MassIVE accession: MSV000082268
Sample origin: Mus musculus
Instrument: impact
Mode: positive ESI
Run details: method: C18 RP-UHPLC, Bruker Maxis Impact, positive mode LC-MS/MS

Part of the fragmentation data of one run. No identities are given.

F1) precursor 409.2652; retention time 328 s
269.1461:2 295.1568:2 349.1827:2 407.2470:4 409.2642:100

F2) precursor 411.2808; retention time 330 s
299.1549:3 351.1908:5 409.2656:35 411.2797:100

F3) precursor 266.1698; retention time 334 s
131.0042:14 136.0237:4 149.0155:7 166.0336:20 167.0218:5 178.0726:16 206.0673:16 234.0645:27 252.0745:100 253.0763:13 254.0771:6

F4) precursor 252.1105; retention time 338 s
130.0661:6 147.0697:17 150.0340:7 151.0601:8 164.0193:31 165.0278:100 166.0305:11 172.0796:17 178.0352:51 179.0433:34 180.0518:28 181.0569:6 186.0931:8 187.1040:27 190.0364:10 191.0437:7 192.0531:11 192.0871:11 194.0297:7 204.0516:29 205.0594:94 206.0661:29 208.0834:10 220.0831:81 221.0906:31 237.0861:21 250.2201:13 252.1095:10

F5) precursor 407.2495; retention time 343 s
119.0870:5 405.2344:7 407.2486:100

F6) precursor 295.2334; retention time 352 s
79.0560:12 81.0716:15 82.0676:13 83.0882:7 91.0558:10 93.0725:14 94.0682:6 95.0868:20 97.1041:5 105.0721:12 107.0882:12 108.0833:5 109.1031:10 119.0885:9 121.1037:10 122.0983:5 125.0991:4 133.1035:5 135.1192:6 147.1195:5 151.1146:4 161.1363:4 250.2586:44 251.2624:5 260.2420:4 262.2587:19 280.2695:100 281.2739:9

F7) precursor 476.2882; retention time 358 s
93.0712:4 95.0858:4 98.9850:5 107.0873:5 109.1042:5 119.0856:4 121.1054:7 133.1032:6 135.1199:7 147.1191:3 149.1349:4 173.0261:6 216.0690:4 261.2268:6 304.2710:22 305.2687:3 335.2657:100 336.2689:21 369.2016:3

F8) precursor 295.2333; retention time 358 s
67.0579:5 79.0566:5 80.0518:4 81.0722:15 83.0889:7 91.0561:20 93.0728:16 95.0512:5 95.0895:14 105.0721:5 107.0875:13 109.1042:6 119.0853:7 121.1043:6 133.1042:5 135.1207:8 137.0970:5 147.1204:6 149.1351:5 151.1132:9 250.2587:40 251.2613:5 260.2454:6 262.2591:21 280.2699:100 281.2700:9

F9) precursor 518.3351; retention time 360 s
86.0983:5 104.1094:21 125.0027:8 184.0775:100 185.0810:6 258.1152:5 500.3246:5 518.3363:19

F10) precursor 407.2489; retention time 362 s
174.1382:5 405.2357:9 407.2498:100

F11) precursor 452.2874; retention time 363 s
98.9860:5 121.1026:5 135.1192:3 237.2273:3 280.2691:16 281.2724:4 311.2644:100 312.2682:25

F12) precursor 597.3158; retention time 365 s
95.0882:8 98.9866:6 121.1042:4 123.1180:4 149.1350:4 155.0137:13 261.0455:7 263.2420:8 271.1456:7 335.0806:4 337.2817:100 338.2828:27 339.2924:4 373.2374:5 594.3477:4 595.3588:12 597.3231:4

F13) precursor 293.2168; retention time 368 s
93.0724:4 95.0519:5 107.0514:3 108.0629:2 121.0658:9 149.0969:3 151.1127:2 159.1183:3 165.1256:3 177.1276:4 178.1331:3 229.1158:5 247.1252:7 265.1373:10 277.2243:6 293.2172:100

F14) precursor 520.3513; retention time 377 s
86.0986:4 104.1093:20 125.0025:7 184.0772:100 185.0799:6 258.1151:3 337.2816:3 502.3406:4 520.3514:20

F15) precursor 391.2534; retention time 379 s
261.1060:3 355.1931:4 367.1894:5 391.2542:100

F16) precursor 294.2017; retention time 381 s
81.0716:8 84.0178:8 90.0171:5 93.0226:23 95.0863:6 98.9792:4 99.0242:4 109.1039:6 112.0308:43 112.9922:10 116.9900:7 121.0349:17 131.0035:76 149.0146:65 167.0262:35 183.1754:7 201.1976:4 223.0533:49 239.1359:10 240.1400:6 257.1476:37 258.1546:6 275.1597:100 276.1617:12

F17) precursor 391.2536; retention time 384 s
81.0715:4 93.0711:3 95.0881:5 107.0870:6 109.1036:2 145.1070:3 147.1197:5 148.1252:2 149.0235:3 261.2307:3 329.2115:2 391.2537:100

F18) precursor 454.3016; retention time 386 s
155.0128:4 282.2853:14 283.2899:3 313.2802:100 314.2838:22

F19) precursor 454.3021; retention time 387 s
155.0124:3 282.2844:19 283.2873:4 313.2798:100 314.2839:22

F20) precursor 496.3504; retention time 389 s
86.0980:4 104.1094:17 125.0020:8 184.0766:100 185.0811:7 258.1142:3 313.2804:6 478.3362:4 496.3491:21

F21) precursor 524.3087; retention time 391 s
88.0413:6 98.9863:5 135.1192:3 155.0127:11 173.0241:11 247.2449:4 265.2574:7 339.2960:100 340.2997:24 341.3014:3 352.2913:11

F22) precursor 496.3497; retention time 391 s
86.0985:4 104.1091:13 105.1098:3 125.0036:5 184.0767:100 185.0798:5 313.2768:6 475.2219:5 478.3403:3 496.3484:20

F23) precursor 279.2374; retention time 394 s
67.0565:36 79.0558:17 81.0721:86 82.0754:6 91.0565:8 93.0724:19 95.0521:4 95.0877:100 96.0909:9 105.0710:8 107.0876:17 109.1029:27 119.0874:6 121.1022:13 123.1195:8 131.0874:19 135.0860:5 135.1192:12 137.1364:12 145.1012:11 147.1173:4 149.1018:5 149.1372:7 159.1207:11 161.1353:8 173.1340:10 201.0510:5 279.2353:7

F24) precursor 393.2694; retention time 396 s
331.1441:3 333.1593:2 335.2003:3 345.2041:3 351.1653:2 357.2295:2 391.2524:11 393.2687:100

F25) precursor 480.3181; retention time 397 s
135.1199:3 155.0128:4 265.2583:4 308.3009:19 309.3038:4 339.2963:100 340.2996:25

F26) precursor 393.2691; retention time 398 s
120.0831:4 154.9420:4 172.9557:5 190.9611:5 228.9809:6 339.2300:7 345.1966:4 391.2488:6 393.2704:100

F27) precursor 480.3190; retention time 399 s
83.0871:3 95.0875:3 121.1033:5 135.1189:4 155.0127:5 308.3013:18 309.3024:5 339.2966:100 340.2994:25 341.3014:3

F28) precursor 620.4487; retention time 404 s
89.0617:9 121.0664:7 133.0882:27 147.0847:8 165.0960:11 177.1153:11 209.1220:5 233.1946:29 277.2223:34 278.2255:5 287.9537:4 291.9411:5 321.2465:7 331.9615:9 351.9669:8 393.9793:16 413.9847:11 415.9776:10 455.9942:14 457.9892:6 476.0042:19 477.9991:38 478.9987:6 540.0162:100 541.0208:10 558.0269:36 603.4222:11 620.4518:9

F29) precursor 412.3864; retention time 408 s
102.0938:12 123.1182:9 255.2363:80 256.2418:11 272.2652:14 312.2952:100 313.2974:18 319.1951:4 335.1675:4 337.2108:12 338.2135:4 351.1924:14 355.2193:11 369.2014:8 370.1990:4 412.3857:42

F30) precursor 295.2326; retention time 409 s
67.0569:13 79.0571:22 81.0352:72 81.0719:51 83.0511:14 91.0568:37 93.0720:44 95.0513:63 95.0881:42 105.0723:52 107.0878:49 109.0668:20 109.1031:38 119.0873:32 121.1042:22 123.0819:15 123.1153:12 125.0986:15 131.0880:14 133.1039:41 135.1200:13 145.1047:15 147.1195:29 151.1143:100 161.1358:16 165.1305:70 249.2242:27 277.2203:45

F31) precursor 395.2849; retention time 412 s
123.1181:4 327.1866:12 345.2069:4 369.2133:5 395.2852:100

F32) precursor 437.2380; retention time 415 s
161.1006:4 337.1840:100 338.1876:27 339.1918:4 393.2464:6 437.2374:55

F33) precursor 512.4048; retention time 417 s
102.0937:6 123.1185:18 255.2355:30 256.2405:7 272.2625:4 312.2955:100 313.2982:22 314.3040:4 338.3123:7 512.4034:25

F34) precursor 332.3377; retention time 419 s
91.0561:7 109.1026:5 117.0718:11 119.0874:100 120.0903:10 212.2408:21 213.2440:5 332.3391:6

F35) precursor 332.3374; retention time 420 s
91.0574:6 117.0718:10 119.0875:100 120.0895:8 212.2417:21 332.3382:11

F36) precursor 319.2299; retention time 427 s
84.0189:5 93.0221:23 95.0877:11 112.0298:52 121.0379:9 131.0037:52 149.0141:84 167.0243:30 211.2068:7 223.0526:41 267.1717:17 285.1775:31 303.1895:100 304.1931:9 319.2311:39

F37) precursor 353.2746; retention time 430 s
67.0562:30 79.0571:23 81.0720:73 91.0561:16 93.0724:45 95.0877:81 105.0722:21 107.0871:49 109.1030:46 117.0736:18 119.0883:21 121.1028:63 123.1191:26 131.0877:38 133.1032:33 135.1177:71 145.1041:37 147.1179:18 149.1356:51 159.1180:28 161.1357:36 163.1489:18 167.0313:13 173.1350:25 187.1491:19 243.2150:35 261.2246:100 353.2729:35

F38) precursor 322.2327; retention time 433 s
81.0714:5 93.0186:4 95.0876:13 97.1032:6 98.9772:4 107.0892:5 109.1014:11 112.0299:9 123.1195:7 131.0036:39 149.0137:48 167.0254:17 223.0500:15 267.1658:14 285.1785:37 285.2461:5 286.1790:5 303.1895:100 304.1935:16

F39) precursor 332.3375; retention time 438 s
91.0561:64 92.0588:4 119.0861:8 240.2724:97 241.2760:18 332.3364:100

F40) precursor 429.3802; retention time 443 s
137.0984:9 163.0759:6 165.0932:100 166.0969:12 205.1217:3 371.1975:6

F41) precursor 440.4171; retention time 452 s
102.0926:14 123.1186:6 135.1185:4 283.2671:57 284.2699:13 300.2903:13 301.2982:3 319.1961:11 337.2095:46 338.2162:6 340.3264:100 341.3278:22 355.2197:6 440.4152:50

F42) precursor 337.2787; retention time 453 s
67.0560:19 69.0720:7 79.0559:19 81.0716:68 83.0872:11 91.0559:19 93.0716:33 95.0871:85 96.0906:6 97.0660:8 97.1034:8 105.0711:21 107.0874:24 109.1027:48 119.0868:20 121.1028:21 123.1188:19 133.1025:30 135.1185:14 137.1349:10 147.1190:22 149.1343:8 151.1497:4 161.1355:12 163.1490:4 175.1502:10 263.2397:10 337.2789:100

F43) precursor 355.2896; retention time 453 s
67.0561:12 79.0559:12 81.0717:46 83.0870:13 91.0554:13 93.0712:30 95.0870:100 105.0714:22 107.0870:32 109.1023:79 119.0868:32 121.1022:39 123.1181:39 133.1027:48 135.1185:33 137.1335:23 147.1185:38 149.1342:25 151.1503:17 161.1339:38 163.1504:27 165.1668:10 175.1500:32 189.1666:16 245.2298:51 263.2405:77 264.2431:12 337.2787:27

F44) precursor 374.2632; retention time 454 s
81.0718:12 95.0866:23 105.0724:7 107.0872:7 109.1026:17 112.0293:15 119.0872:7 121.1023:7 123.1182:8 131.0029:33 133.1022:12 135.1180:7 137.1340:7 147.1195:9 149.0134:39 149.1339:8 161.1344:7 163.1518:6 167.0240:16 206.1261:7 223.0517:8 245.2299:10 263.2408:21 319.1993:18 337.2096:100 337.2784:11 338.2124:19 355.2209:11

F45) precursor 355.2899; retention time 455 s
67.0561:15 79.0561:16 81.0716:66 83.0879:12 91.0565:17 93.0710:30 95.0872:100 97.1019:13 105.0715:25 107.0872:34 109.1029:71 119.0869:37 121.1025:38 123.1189:53 133.1029:58 135.1185:38 137.1347:27 147.1183:51 149.1341:30 151.1500:17 161.1337:43 163.1500:37 175.1507:28 189.1673:13 245.2297:64 263.2407:82 264.2431:14 337.2778:23

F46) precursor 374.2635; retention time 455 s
79.0557:4 81.0720:7 95.0887:11 105.0718:4 107.0882:6 109.1023:8 112.0290:18 121.0344:5 123.1147:4 131.0035:28 132.0051:3 133.1035:5 135.1195:4 149.0141:41 149.1369:4 161.1357:5 167.0236:25 175.1498:5 206.1283:6 223.0538:11 245.2310:4 263.2404:9 319.1988:21 320.2057:4 337.2100:100 337.2725:4 338.2126:15 355.2197:10

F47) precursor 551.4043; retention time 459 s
95.0874:6 109.1025:5 112.0311:3 123.1195:4 131.0035:23 149.0141:25 167.0249:12 197.1226:42 206.1273:34 223.0518:3 243.1471:18 263.2407:11 264.2437:3 319.1991:20 337.2099:89 337.2791:10 338.2134:18 339.2158:3 355.2202:12 374.2636:100 374.7654:59 375.2672:15 393.2351:8

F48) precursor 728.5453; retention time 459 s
197.1229:5 206.1283:5 243.1466:5 337.2109:7 374.2638:63 374.7659:33 375.2664:9 377.2723:100 378.2761:16

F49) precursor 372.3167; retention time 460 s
81.0720:13 93.0715:5 95.0868:16 107.0873:5 109.1018:10 121.1014:5 123.1197:8 131.0026:22 133.1043:7 135.1188:6 147.1184:10 149.0146:34 161.1340:5 167.0246:14 197.1218:8 206.1282:9 223.0507:3 245.2312:7 263.2396:11 319.1976:29 320.2055:4 337.2098:100 337.2768:4 338.2139:21 339.2163:4 355.2210:12 356.2214:3

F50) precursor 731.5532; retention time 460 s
197.1225:3 206.1273:4 243.1470:4 337.2091:5 374.2635:35 374.7656:18 375.2672:5 377.2719:100 378.2753:24 379.2784:3

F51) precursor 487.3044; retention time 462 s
263.0500:27 264.0526:5 319.1140:73 320.1161:11 355.2188:3 375.1773:100 376.1806:26 377.1847:4 431.2374:10 432.2430:4
